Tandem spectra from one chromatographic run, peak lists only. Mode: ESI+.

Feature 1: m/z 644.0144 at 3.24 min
123.998	3
163.898	5
165.016	3
186.966	3
197.119	3
208.099	3
228.946	3
231.053	4
251.068	4
251.122	3
279.026	3
292.960	3
296.858	3
303.951	3
327.955	3
372.970	5
393.974	3
395.963	4
413.441	4
455.972	4
459.981	3
462.911	3
488.187	4
493.117	3
498.573	4
520.898	3
545.319	4
549.830	4
551.869	4
602.023	8
603.045	6
603.059	7
616.711	4
641.004	20
641.509	3
644.012	100

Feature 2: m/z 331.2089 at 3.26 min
105.034	1
110.066	1
149.059	14
149.094	1
150.060	1
153.087	1
183.098	1
187.054	1
205.040	1
218.045	1
219.020	1
222.932	1
258.996	1
263.071	1
271.077	1
287.105	1
302.077	1
306.997	1
308.901	1
309.082	1
329.192	5
331.208	100

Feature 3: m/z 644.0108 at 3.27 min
140.065	1
151.087	1
229.959	1
281.044	1
333.098	1
333.929	1
342.938	1
343.903	1
344.942	1
415.008	1
419.852	1
442.459	1
442.915	1
457.035	1
478.970	1
530.903	1
532.480	1
535.528	1
564.874	1
567.743	1
576.147	1
587.466	1
593.989	1
595.481	1
600.527	1
601.393	1
602.019	2
622.898	1
630.997	1
632.057	1
637.974	1
640.853	1
641.004	13
641.515	2
644.011	100

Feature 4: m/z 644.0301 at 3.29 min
83.022	21
129.106	20
176.053	15
204.978	19
209.006	15
246.918	15
249.900	20
274.072	14
285.061	20
287.950	14
299.957	19
311.946	16
317.950	17
332.894	14
352.939	14
391.060	16
436.128	20
474.933	15
505.837	20
518.007	17
521.992	21
523.026	18
562.126	17
574.427	19
579.964	15
580.559	20
598.410	17
602.020	38
603.027	23
622.034	53
622.974	15
630.987	19
631.732	15
641.012	100
641.521	15
641.906	19

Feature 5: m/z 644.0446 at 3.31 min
161.111	31
183.983	26
185.022	32
229.041	23
239.002	32
246.920	19
247.920	19
250.970	31
265.939	23
272.931	29
284.315	22
292.922	22
329.141	27
349.172	26
351.180	27
361.400	34
364.969	23
413.918	22
420.938	19
439.991	24
464.789	25
492.971	23
508.041	27
550.904	24
562.017	25
572.065	26
592.485	19
596.784	21
601.973	27
602.019	87
621.738	39
627.256	19
641.005	100
641.506	21
641.741	25
642.355	23

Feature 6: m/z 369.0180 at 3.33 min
95.086	22
107.087	29
118.078	25
136.990	21
157.009	30
164.948	21
168.867	20
192.891	23
211.089	22
212.917	32
231.068	24
231.207	21
247.930	100
285.082	23
322.988	21
328.000	30
328.914	24
330.102	27
341.914	27
348.411	26
348.984	26
349.006	26
357.974	23
358.014	39
360.007	47
367.137	34

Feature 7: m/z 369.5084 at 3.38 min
85.054	50
163.023	38
171.033	55
174.015	38
204.967	38
208.015	45
217.196	52
242.944	48
254.923	93
267.064	45
270.977	47
281.951	57
297.987	66
302.926	52
322.973	38
326.818	53
331.039	45
341.037	40
347.737	43
348.016	43
348.720	69
360.008	100

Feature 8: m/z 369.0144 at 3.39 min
86.097	42
124.087	42
148.122	46
162.976	46
180.975	51
210.083	64
225.967	49
243.947	64
245.933	71
269.935	54
271.926	61
289.106	49
293.933	41
307.996	42
328.739	56
329.954	46
344.668	47
348.011	100
348.745	61
349.007	76
353.950	41
360.011	47
369.018	54

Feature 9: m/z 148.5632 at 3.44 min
99.005	61
107.058	48
120.027	48
122.020	91
145.017	100
145.051	61

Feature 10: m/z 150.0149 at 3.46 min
82.945	25
95.085	36
104.994	23
105.032	58
110.012	24
122.015	45
122.081	17
127.033	40
128.024	25
132.004	65
140.035	44
141.049	29
146.028	47
148.031	28
150.013	100

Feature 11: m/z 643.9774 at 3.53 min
109.065	12
227.943	11
244.005	17
246.913	13
284.904	13
308.927	12
331.008	13
337.054	15
350.888	16
372.947	14
384.467	13
387.172	12
461.158	14
470.163	13
482.337	12
521.996	19
525.053	13
532.289	18
538.021	15
540.798	12
544.603	20
558.537	12
562.729	14
564.943	13
581.122	15
586.237	12
586.897	12
602.018	31
622.042	20
640.950	16
641.000	100
641.346	30
641.444	14
641.500	36
642.003	17
642.307	12

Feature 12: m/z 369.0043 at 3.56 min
89.064	51
135.116	51
138.977	55
140.981	53
175.110	60
176.939	55
180.972	60
229.923	70
247.936	68
252.926	55
265.943	53
268.970	55
270.917	49
280.977	51
285.949	60
289.936	51
297.993	51
300.735	60
303.979	72
310.781	51
310.947	49
311.961	68
327.398	51
327.965	64
348.667	57
349.003	53
355.960	70
360.039	64
367.151	100

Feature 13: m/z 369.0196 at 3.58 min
97.103	65
123.035	56
170.904	58
179.008	52
185.946	76
204.976	68
215.015	60
232.877	45
268.943	42
281.165	53
285.980	48
293.684	52
296.944	44
298.007	82
307.086	42
311.954	100
326.952	47
329.218	58
337.996	45
338.724	48
339.003	58
342.407	47
343.411	48
348.009	52
349.001	89
358.022	53
360.007	45
367.101	55
367.205	44

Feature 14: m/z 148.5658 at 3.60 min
95.048	75
113.962	69
120.018	56
121.064	83
122.021	100
124.012	67
130.049	89
130.080	64
136.051	83
138.025	83

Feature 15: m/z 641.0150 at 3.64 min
133.054	32
134.011	19
207.022	21
211.071	16
220.891	21
233.079	22
236.977	19
258.949	23
269.996	24
297.991	23
327.956	23
337.107	17
338.955	22
358.991	32
373.201	26
417.044	19
418.420	17
455.990	29
467.435	22
474.769	31
475.987	29
522.010	19
528.088	22
549.747	23
550.900	27
553.568	35
569.038	18
582.020	54
584.040	25
600.417	30
602.024	100
614.498	29
641.009	74

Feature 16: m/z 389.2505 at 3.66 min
86.096	4
105.030	3
153.854	7
177.042	3
179.106	3
183.954	3
187.952	4
188.923	6
191.022	3
214.911	3
221.971	4
252.961	3
255.088	3
285.945	3
314.957	3
318.702	5
320.911	5
321.932	4
327.963	4
343.906	4
343.939	3
346.879	3
348.428	5
349.396	3
353.163	4
360.000	4
362.802	6
362.969	3
365.108	4
365.828	3
377.963	5
379.008	5
386.991	4
387.179	4
387.234	23
389.248	100

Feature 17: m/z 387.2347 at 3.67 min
86.094	14
133.966	11
139.111	13
140.072	14
191.023	18
195.866	13
219.055	8
227.982	9
232.942	8
237.978	10
239.085	9
242.951	11
245.942	10
246.921	8
257.108	10
263.084	9
280.936	11
281.079	18
286.084	8
287.941	9
289.931	14
294.969	8
295.878	9
303.027	10
303.182	9
312.077	12
315.203	8
352.242	11
353.991	9
361.033	21
362.140	10
366.986	11
369.356	10
385.155	13
385.262	8
387.237	100

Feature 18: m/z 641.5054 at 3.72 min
90.978	20
161.038	22
177.025	35
206.959	27
224.967	28
238.087	20
245.936	39
252.990	33
283.930	29
290.919	28
312.990	20
318.935	26
325.157	25
354.042	22
359.080	23
372.040	46
384.994	20
395.960	23
396.019	30
408.892	29
424.021	23
443.939	25
448.779	28
475.981	26
485.166	31
497.972	20
506.991	29
529.404	33
540.032	24
564.987	46
566.793	25
582.021	40
588.730	29
602.014	100
602.093	21
622.021	35

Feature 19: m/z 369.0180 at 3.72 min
125.992	34
137.131	32
157.003	33
159.013	32
163.147	29
191.956	38
199.943	28
224.945	32
229.978	29
245.928	27
247.932	58
254.927	26
256.013	27
268.298	41
290.924	27
309.948	32
317.001	35
332.941	26
339.897	29
341.715	30
343.868	32
347.811	31
349.009	100
352.020	34
355.957	50
358.004	47
358.243	33
358.844	26

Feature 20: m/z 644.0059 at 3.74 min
150.895	3
243.072	3
267.052	3
281.029	3
287.951	4
313.215	3
333.951	4
341.217	3
344.956	3
355.248	4
364.933	4
369.899	3
392.079	3
422.045	3
437.972	3
467.801	3
471.369	3
487.855	3
491.841	3
509.972	4
540.292	5
549.577	4
562.037	3
577.096	4
587.973	3
597.931	3
602.037	13
603.016	6
603.091	3
622.050	5
638.122	3
640.961	3
641.000	15
641.519	4
642.221	4
644.011	100

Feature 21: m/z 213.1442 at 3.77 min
84.960	8
143.030	8
143.994	8
149.011	8
162.008	13
167.022	5
172.875	5
176.022	8
180.073	11
189.968	7
191.018	5
195.144	8
196.054	8
198.077	10
213.143	100

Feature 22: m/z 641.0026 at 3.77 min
88.043	15
210.904	15
227.925	18
229.913	13
230.986	18
238.996	13
291.085	17
303.184	13
311.005	13
318.078	11
335.978	13
337.094	12
339.980	11
340.056	14
351.670	19
368.923	11
393.940	12
438.109	15
472.896	12
478.993	13
480.456	13
484.401	17
500.082	15
530.898	13
533.906	12
534.981	14
544.241	15
582.008	21
596.251	13
602.020	100
603.024	16
615.418	12
618.929	11
622.027	24
637.545	16
640.999	91

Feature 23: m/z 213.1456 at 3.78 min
84.960	4
135.109	4
143.971	3
144.000	11
157.999	5
162.005	6
172.952	3
177.132	6
190.961	3
193.090	5
207.147	4
213.143	100

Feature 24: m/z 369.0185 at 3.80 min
152.976	66
201.015	60
205.020	68
205.056	68
206.941	76
212.921	78
223.090	54
225.082	54
227.954	70
247.917	68
254.926	86
254.953	100
269.997	54
272.901	72
295.952	60
298.883	68
307.945	60
309.203	52
329.690	74
339.002	60
347.974	74
348.008	64
348.700	66
349.000	96
349.229	66
354.768	82
357.229	80
357.653	70
357.993	74
359.011	64

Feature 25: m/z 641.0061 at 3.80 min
230.894	21
246.925	21
251.010	27
255.021	17
286.938	18
299.070	20
303.151	25
307.950	19
313.881	21
327.982	20
332.947	20
335.046	17
339.003	21
368.148	36
372.957	24
375.386	16
377.078	23
393.930	18
397.934	25
399.832	16
418.861	20
421.928	20
454.448	28
468.941	28
498.932	19
536.564	18
537.040	23
543.942	20
571.122	30
582.010	19
591.715	25
601.995	18
622.014	30
637.337	23
637.987	34
641.004	100

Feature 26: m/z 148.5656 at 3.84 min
95.049	77
97.008	42
105.036	47
108.995	56
122.018	44
123.961	37
131.008	56
137.054	100
140.064	65

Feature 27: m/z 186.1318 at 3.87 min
75.027	11
99.053	7
105.024	5
123.117	4
125.981	5
126.093	6
127.094	5
143.994	7
144.979	7
145.106	16
146.957	7
152.025	7
161.093	5
163.000	5
163.114	100
164.056	8
164.114	5
165.109	7
168.107	7
174.980	4
177.018	5
180.021	18
181.014	10
181.035	5
181.088	5
181.124	53
181.941	5
181.955	5
181.998	5
182.129	10
186.131	37

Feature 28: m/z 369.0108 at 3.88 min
140.908	38
143.011	42
165.158	46
203.023	46
206.966	35
228.909	55
241.012	51
245.935	57
247.934	77
263.035	33
265.096	35
279.803	33
285.943	36
297.989	61
306.995	38
317.095	35
325.727	45
325.965	43
329.001	43
337.284	61
337.999	58
338.671	43
338.995	45
347.744	51
348.008	35
348.716	75
352.196	35
358.008	100
367.005	43

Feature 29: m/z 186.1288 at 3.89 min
75.027	14
76.028	7
79.018	7
84.959	6
88.954	5
93.037	12
102.970	6
117.981	8
119.047	6
119.954	5
121.064	5
126.054	5
127.093	24
128.947	6
131.002	4
143.106	6
145.105	30
146.942	10
155.059	6
162.009	6
163.002	5
163.114	100
163.943	7
164.034	8
164.118	18
165.077	7
165.119	5
169.015	8
174.044	5
177.018	12
181.018	5
181.125	48
186.130	28

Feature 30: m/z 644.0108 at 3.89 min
159.010	4
206.996	4
217.070	4
224.934	3
234.959	3
242.909	3
247.929	3
250.946	3
291.190	3
309.100	3
332.898	4
341.088	3
378.201	3
378.789	3
378.946	4
441.127	3
455.991	3
503.028	4
511.509	5
522.035	4
525.271	3
534.079	3
539.019	3
556.842	4
561.480	3
602.027	9
602.210	4
602.981	5
603.029	5
604.051	4
622.056	4
624.944	5
631.000	3
641.006	13
641.482	3
644.008	100

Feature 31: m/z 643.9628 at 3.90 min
243.025	12
248.966	13
259.012	19
265.002	13
336.928	12
342.929	13
351.958	13
361.131	12
409.090	13
409.252	15
417.043	10
422.886	12
450.203	10
498.882	13
501.946	14
534.917	26
534.977	12
539.997	12
543.415	10
547.161	13
557.439	11
561.085	10
562.051	17
579.844	11
580.962	15
597.736	12
601.031	18
602.020	51
610.312	17
622.387	16
623.843	17
624.016	15
639.362	11
640.775	15
641.001	100
641.510	29

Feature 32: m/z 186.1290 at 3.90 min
84.960	14
93.037	13
95.016	8
95.087	5
100.088	6
111.045	6
113.948	11
116.971	5
124.083	12
126.057	9
127.090	16
136.950	5
140.071	8
145.104	18
159.956	5
163.003	7
163.116	100
163.965	5
164.120	24
165.113	5
170.922	6
177.106	9
180.013	8
181.127	29
181.949	5
183.130	5
186.129	8

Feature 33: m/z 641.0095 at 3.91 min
127.049	24
161.095	24
166.082	35
215.031	35
254.928	24
278.083	20
279.086	20
287.019	24
291.962	19
309.957	27
331.009	17
336.991	18
339.110	20
368.841	22
397.951	22
414.930	20
415.969	19
472.153	24
495.912	20
498.920	32
508.970	21
520.804	23
521.496	21
524.511	18
525.423	18
536.970	19
540.012	20
548.070	28
563.007	20
564.928	21
567.992	21
573.075	30
577.962	31
602.023	98
617.592	24
641.002	100

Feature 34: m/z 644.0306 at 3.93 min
130.999	12
145.081	12
169.038	15
171.080	15
177.006	14
197.019	13
221.071	12
249.957	13
253.072	11
337.096	11
360.078	12
371.901	12
372.923	14
410.838	12
439.251	12
450.027	16
457.020	10
461.742	11
484.727	11
517.007	14
548.060	10
574.072	10
574.435	25
574.612	20
577.946	11
580.966	15
587.157	12
602.023	50
612.745	10
622.037	13
635.948	11
636.326	15
637.965	23
638.979	12
641.005	100
641.992	17

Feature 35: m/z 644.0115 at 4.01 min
99.984	3
146.994	3
152.892	3
158.092	2
268.925	2
288.006	3
311.209	2
338.899	2
343.992	3
351.891	2
358.001	3
393.949	2
397.005	3
402.230	2
407.062	3
436.997	3
451.115	3
456.802	2
474.430	2
480.008	3
484.141	4
517.340	2
518.013	3
528.174	4
541.954	2
567.020	3
589.948	2
598.737	2
602.023	9
603.034	3
619.015	4
622.034	6
641.005	19
641.271	3
642.044	2
644.009	100

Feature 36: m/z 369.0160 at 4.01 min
81.071	33
109.065	42
120.976	41
166.020	33
212.917	33
240.017	29
245.908	30
245.936	47
246.922	51
251.046	30
252.927	30
255.127	29
255.958	38
263.866	30
288.937	43
297.964	51
303.963	32
317.995	35
327.347	48
329.953	30
338.943	38
340.228	52
342.244	33
343.269	29
348.004	100
348.720	32
360.013	38

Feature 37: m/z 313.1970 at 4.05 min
105.039	8
125.022	7
137.006	9
149.034	18
149.059	100
150.059	6
183.119	5
184.939	8
197.054	8
200.140	5
221.029	8
242.106	6
243.020	5
249.001	9
250.060	5
254.066	5
254.092	5
264.077	5
269.069	6
303.187	8
311.248	8
313.199	85

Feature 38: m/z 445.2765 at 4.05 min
151.003	7
159.011	8
160.925	10
187.072	8
201.011	7
208.952	9
227.056	7
230.898	7
242.911	10
244.920	7
245.938	7
264.137	7
267.960	6
283.027	7
287.081	8
315.096	7
339.211	6
344.969	5
389.421	10
406.946	6
424.998	7
441.038	9
443.206	6
445.278	100

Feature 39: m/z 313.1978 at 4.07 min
105.032	22
149.058	56
168.990	7
173.118	7
173.139	5
192.944	6
201.006	8
247.089	7
254.133	7
259.001	7
266.921	6
270.956	16
280.074	5
285.156	7
286.969	7
287.955	5
293.200	7
311.147	7
311.247	6
311.318	7
313.198	100

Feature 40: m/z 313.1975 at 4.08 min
105.036	13
115.038	8
119.080	8
140.996	6
149.060	100
165.055	10
169.003	6
173.056	7
178.023	8
186.076	7
210.901	6
243.097	11
247.086	5
247.977	9
251.926	6
254.991	7
259.186	9
261.107	9
269.052	10
271.152	6
272.843	6
275.022	7
278.948	9
280.112	9
283.168	5
286.965	6
289.045	7
311.215	8
313.198	60

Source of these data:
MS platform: impact
Method: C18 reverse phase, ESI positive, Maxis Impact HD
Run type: blank
Title: Malawi Legume Study
